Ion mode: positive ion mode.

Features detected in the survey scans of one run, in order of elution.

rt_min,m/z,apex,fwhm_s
6.98,291.196,7.1e0,2
7.00,241.887,1.4e1,6
7.01,130.973,4.2e1,11
7.01,112.957,8.1e0,4
7.02,128.954,3.6e1,11
7.02,839.246,1.4e1,4
7.02,137.989,8.8e0,5
7.06,111.520,8.1e0,7
7.07,169.981,1.2e1,4
7.07,102.016,9.1e0,5
7.08,130.970,4.1e1,22
7.08,115.973,1.5e1,5
7.09,115.967,1.5e1,7
7.09,201.015,2.1e1,5
7.09,114.974,1.2e1,9
7.11,301.079,4.8e1,3
7.11,374.297,4.2e1,7
7.11,716.355,2.7e1,4
7.11,186.966,2.4e1,2
7.12,679.441,4.4e1,4
7.12,681.427,3.8e1,4
7.12,267.068,3.7e1,4
7.13,505.358,4.5e1,4
7.13,177.129,3.9e1,6
7.13,159.119,3.3e1,6
7.13,135.117,3.0e1,3
7.13,111.084,9.4e0,2
7.14,257.190,4.6e1,5
7.14,360.278,4.3e1,9
7.14,163.042,2.1e1,2
7.14,140.996,1.0e1,5
7.15,158.003,1.4e1,5
7.15,258.200,1.1e1,5
7.15,384.165,1.6e1,5
7.15,111.987,1.6e1,8
7.16,158.967,5.0e1,4
7.16,236.183,6.2e0,3
7.19,185.990,1.2e1,4
7.20,112.018,3.1e1,31
7.20,171.999,1.1e1,5
7.22,100.511,1.5e1,8
7.22,123.118,7.1e0,2
7.24,130.971,3.9e1,7
7.25,331.088,1.9e1,3
7.26,128.953,3.8e1,8
7.27,155.005,2.3e1,6
7.27,111.520,1.0e1,6
7.27,126.968,6.4e0,3
7.28,102.093,1.6e1,7
7.28,169.976,1.0e1,2
7.29,115.962,1.3e1,5
7.29,425.184,9.1e0,5
7.31,128.957,3.8e1,8
7.32,111.988,1.9e1,5
7.32,145.932,1.2e1,5
7.33,186.961,2.7e1,2
7.33,100.514,1.9e1,7
7.34,113.020,1.2e1,6
7.34,130.017,7.1e0,6
7.35,112.962,9.1e0,5
7.36,331.085,1.3e1,5
7.37,114.968,1.0e1,3
7.37,100.510,1.7e1,8
7.37,185.989,1.5e1,11
7.38,186.964,3.5e1,4
7.38,112.017,2.8e1,13
7.38,102.097,1.8e1,3
7.38,171.998,9.1e0,9
7.40,159.969,9.1e0,4
7.40,303.886,7.1e0,4
7.42,111.982,1.3e1,7
7.44,130.969,3.7e1,12
7.44,112.966,1.3e1,6
7.45,128.954,4.9e1,13
7.45,158.006,1.2e1,13
7.46,110.019,1.6e1,4
7.48,169.983,1.4e1,5
7.48,107.091,6.1e0,2
7.48,323.084,4.9e1,5
7.48,238.070,3.2e1,5
7.48,145.928,9.4e0,4
7.48,166.135,9.1e0,4
7.48,121.104,8.1e0,4
7.49,154.998,2.4e1,4
7.49,115.967,1.5e1,4
7.50,143.964,9.2e0,5
7.53,130.972,2.7e1,2
7.53,102.094,2.2e1,5
7.53,685.456,4.1e1,4
7.53,179.144,3.0e1,3
7.53,111.979,9.5e0,4
7.54,625.470,4.2e1,4
7.54,135.121,3.5e1,4
7.54,142.966,9.1e0,9
7.54,117.073,8.1e0,4
7.55,159.121,5.1e1,9
7.55,182.983,2.3e1,11
7.55,686.442,1.9e1,4
7.55,721.413,1.8e1,5
7.55,123.117,1.1e1,4
7.55,770.307,8.1e0,5
7.55,393.176,7.1e0,6
7.56,362.296,4.2e1,4
7.56,613.306,3.6e1,5
7.56,367.163,3.1e1,5
7.56,171.105,2.8e1,4
7.56,107.086,1.9e1,6
7.56,313.241,1.7e1,6
7.56,407.171,8.3e0,5
7.57,125.098,1.6e1,4
7.57,996.456,1.0e1,4
7.57,166.131,8.1e0,6
7.59,113.965,4.8e1,5
7.59,323.085,2.8e1,5
7.59,611.306,8.1e0,4
7.60,110.022,2.1e1,5
7.60,102.092,1.5e1,4
7.61,112.020,2.8e1,9
7.62,167.148,2.5e1,8
7.62,111.986,1.3e1,6
7.62,377.314,9.1e0,7
7.63,213.154,4.3e1,4
7.63,114.967,8.1e0,4
7.64,133.106,4.8e1,4
7.64,496.221,2.1e1,4
7.64,107.090,1.2e1,3
7.64,111.085,6.7e0,4
7.64,119.089,5.1e1,4
7.64,105.073,1.8e1,8
7.64,277.090,1.0e1,4
7.64,605.314,9.9e0,4
7.64,172.000,7.1e0,7
7.65,600.317,4.7e1,5
7.65,480.230,2.9e1,5
7.65,602.328,2.8e1,4
7.65,121.108,2.0e1,4
7.65,481.222,1.1e1,6
7.66,273.086,3.3e1,6
7.66,237.154,2.5e1,6
7.66,155.110,1.0e1,4
7.67,135.118,3.8e1,7
7.67,107.086,1.4e1,3
7.67,597.327,1.2e1,5
7.68,239.073,1.8e1,4
7.68,569.350,1.1e1,3
7.70,137.140,2.6e1,3
7.70,201.010,1.6e1,4
7.70,139.992,1.5e1,6
7.72,186.960,2.2e1,12
7.73,271.086,4.1e1,6
7.73,272.093,1.3e1,4
7.73,184.996,1.0e1,4
7.73,143.963,7.1e0,5
7.74,137.135,1.9e1,5
7.74,195.135,1.2e1,2
7.74,158.006,1.1e1,3
7.75,111.989,1.0e1,3
7.75,109.098,1.0e1,4
7.76,102.095,1.8e1,27
7.78,369.020,7.1e0,4
7.79,154.998,3.0e1,4
7.79,552.338,1.9e1,11
7.79,111.518,8.1e0,8
7.79,113.022,7.4e0,7
7.80,182.989,2.9e1,6
7.80,159.968,1.4e1,6
7.81,158.010,1.2e1,8
7.82,552.335,2.7e1,9
7.82,553.325,1.0e1,4
7.82,117.962,6.1e0,4
7.83,143.959,1.0e1,5
7.84,100.511,1.9e1,16
7.85,201.013,2.3e1,4
7.85,241.890,1.1e1,5
7.86,171.992,1.0e1,5
7.86,185.984,1.2e1,5
7.86,111.525,1.1e1,4
7.89,117.939,7.1e0,3
7.90,186.962,3.8e1,7
7.90,155.003,3.0e1,6
7.90,182.994,2.3e1,3
7.91,143.963,1.2e1,5
7.91,159.978,1.7e1,2
7.91,130.005,7.1e0,4
7.95,128.958,3.6e1,5
7.96,154.999,3.0e1,3
7.96,137.990,7.1e0,6
7.97,201.010,2.1e1,5
7.97,117.963,8.1e0,5
7.98,112.016,3.1e1,4
8.02,111.983,1.6e1,4
8.04,201.014,2.6e1,7
8.05,158.008,1.6e1,8
8.06,184.993,1.2e1,4
8.07,145.934,9.1e0,3
8.08,100.513,1.7e1,5
8.12,130.014,8.1e0,6
8.13,112.019,4.1e1,26
8.13,186.968,2.6e1,3
8.13,143.963,1.3e1,8
8.14,182.984,2.0e1,4
8.14,149.031,1.0e1,4
8.14,100.016,6.1e0,6
8.17,110.022,2.0e1,4
8.18,100.509,1.7e1,10
8.19,171.995,1.0e1,6
8.20,155.003,3.2e1,18
8.20,114.970,8.1e0,3
8.24,130.971,4.4e1,20
8.25,241.883,1.5e1,4
8.25,169.977,1.3e1,4
8.25,140.995,6.1e0,4
8.26,184.986,1.5e1,7
8.28,137.991,7.1e0,4
8.29,228.205,3.0e1,4
8.29,143.966,1.1e1,6
8.30,110.019,2.3e1,9
8.30,115.970,1.8e1,11
8.30,139.991,1.7e1,4
8.30,102.015,8.1e0,4
8.31,155.000,3.1e1,7
8.31,112.960,1.3e1,10
8.34,159.967,1.4e1,3
8.34,158.007,1.3e1,9
8.36,159.970,1.1e1,8
8.38,111.523,1.3e1,15
8.38,303.888,6.1e0,5
8.40,100.509,2.0e1,4
8.43,141.000,8.1e0,10
8.43,117.958,6.1e0,7
8.44,142.970,1.1e1,6
8.45,201.010,2.5e1,5
8.45,143.964,1.4e1,5
8.46,112.969,1.3e1,5
8.48,110.020,2.4e1,5
8.48,241.887,1.2e1,8
8.50,114.973,9.3e0,7
8.51,128.956,4.4e1,10
8.51,112.522,7.1e0,14
8.51,125.966,7.1e0,5
8.52,102.094,2.1e1,31
8.52,100.513,1.9e1,11
8.52,156.976,8.1e0,4
8.52,111.986,2.0e1,7
8.52,144.986,1.1e1,3
8.54,387.189,1.8e1,3
8.56,130.018,8.1e0,6
8.57,169.981,1.1e1,4
8.58,130.969,3.9e1,11
8.60,113.061,1.5e1,8
8.60,140.996,1.1e1,7
8.62,115.970,1.7e1,6
8.63,265.107,2.4e1,7
8.65,110.019,2.5e1,9
8.65,100.510,1.8e1,10
8.65,111.980,1.7e1,7
8.66,145.938,7.1e0,4
8.67,265.112,1.5e1,5
8.68,102.094,1.6e1,8
8.68,165.994,9.1e0,3
8.71,155.001,3.0e1,10
8.72,230.247,6.1e0,4
8.73,112.521,6.8e0,6
8.74,169.979,1.5e1,6
8.74,140.993,9.1e0,3
8.75,115.968,1.9e1,14
8.76,112.019,5.3e1,49
8.77,143.963,1.3e1,5
8.78,114.016,7.1e0,5
8.79,241.891,1.8e1,7
8.79,115.964,1.5e1,4
8.79,100.509,2.3e1,5
8.79,550.303,7.1e0,3
8.81,117.961,1.2e1,5
8.83,154.999,3.1e1,4
8.84,113.020,6.1e0,5
8.84,113.015,8.1e0,6
8.86,169.981,1.5e1,3
8.86,159.971,1.0e1,9
8.88,111.986,2.0e1,18
8.89,102.098,1.8e1,4
8.89,142.957,8.1e0,4
8.91,291.200,1.3e1,4
8.92,182.987,2.0e1,6
8.93,291.188,6.1e0,5
8.94,288.256,7.1e0,6
8.98,420.237,9.1e0,7
8.99,419.223,4.0e1,4
8.99,130.009,6.1e0,5
9.00,795.339,4.8e1,8
9.00,410.177,3.6e1,5
9.00,130.971,3.0e1,4
9.00,826.274,2.6e1,4
9.00,265.108,1.4e1,2
9.00,119.055,1.0e1,3
9.00,471.262,1.0e1,3
9.01,369.173,4.1e1,3
9.01,130.968,3.6e1,12
9.01,122.071,1.4e1,5
9.01,112.522,1.2e1,4
9.01,127.037,1.1e1,4
9.01,247.009,9.1e0,3
9.01,101.068,8.3e0,7
9.01,281.105,4.3e1,8
9.01,489.099,2.5e1,6
9.01,201.012,2.1e1,10
9.02,486.101,5.1e1,8
9.02,102.095,2.8e1,9
9.03,441.105,7.6e0,6
9.05,369.181,4.2e1,4
9.05,791.392,3.8e1,4
9.05,455.224,1.0e1,3
9.05,145.933,9.4e0,5
9.05,114.974,8.1e0,4
9.06,488.264,3.0e1,7
9.06,169.984,1.5e1,3
9.06,158.003,1.5e1,5
9.07,185.990,1.2e1,5
9.08,113.965,5.0e1,7
9.08,139.989,1.4e1,3
9.08,101.074,1.0e1,6
9.08,112.963,1.0e1,4
9.09,142.962,6.1e0,4
9.10,475.260,2.6e1,4
9.10,366.042,1.5e1,6
9.11,288.292,1.6e1,5
9.12,425.146,3.0e1,3
9.12,440.096,9.1e0,4
9.12,487.108,1.7e1,8
9.12,184.993,1.2e1,9
9.12,489.106,1.2e1,11
9.12,434.253,1.2e1,5
9.12,129.059,1.0e1,5
9.13,797.342,6.1e0,3
9.14,791.373,2.2e1,4
9.15,321.041,1.0e1,5
9.16,442.104,6.9e0,4
9.17,128.956,4.2e1,43
9.17,467.226,2.6e1,3
9.17,111.523,1.3e1,10
9.17,169.978,1.3e1,9
9.17,405.215,2.6e1,5
9.17,111.986,1.3e1,7
9.17,112.962,9.4e0,2
9.18,111.984,2.1e1,6
9.18,119.047,6.1e0,5
9.19,100.511,2.6e1,11
9.19,425.137,2.2e1,6
9.22,186.960,3.2e1,10
9.22,425.144,2.4e1,5
9.23,433.244,4.5e1,7
9.23,182.982,2.8e1,6
9.23,184.986,1.3e1,8
9.23,268.144,6.1e0,5
9.24,796.319,1.2e1,4
9.24,117.960,9.1e0,4
9.25,405.221,2.6e1,4
9.26,474.249,5.2e1,6
9.26,475.259,2.0e1,6
9.26,112.519,1.0e1,6
9.27,389.188,4.1e1,4
9.27,201.009,2.9e1,5
9.27,155.000,2.7e1,4
9.27,826.257,7.1e0,7
9.28,130.971,3.6e1,34
9.28,419.225,3.6e1,3
9.28,486.103,2.9e1,6
9.28,410.169,2.6e1,7
9.28,795.333,1.7e1,2
9.28,100.508,2.0e1,3
9.30,201.012,2.2e1,5
9.31,102.094,1.8e1,6
9.31,143.957,1.0e1,3
9.31,156.967,6.9e0,3
9.32,113.020,9.1e0,7
9.33,142.964,9.3e0,7
9.35,114.969,8.2e0,9
9.36,112.962,1.0e1,5
9.39,185.989,1.0e1,6
9.39,303.880,7.1e0,6
9.40,171.998,8.0e0,15
9.42,236.935,9.1e0,4
9.43,275.207,1.1e1,5
9.44,154.999,2.6e1,8
9.44,142.958,1.0e1,3
9.45,185.981,1.5e1,4
9.45,111.521,1.6e1,16
9.45,169.978,1.4e1,3
9.47,101.081,6.1e0,6
9.49,111.986,1.5e1,5
9.49,113.021,1.2e1,6
9.49,112.520,8.1e0,7
9.50,117.967,1.0e1,4
9.51,139.992,2.3e1,11
9.51,102.095,1.8e1,6
9.52,182.988,2.0e1,5
9.53,130.011,6.1e0,8
9.56,143.960,1.7e1,11
9.56,418.222,1.0e1,3
9.56,142.964,1.0e1,6
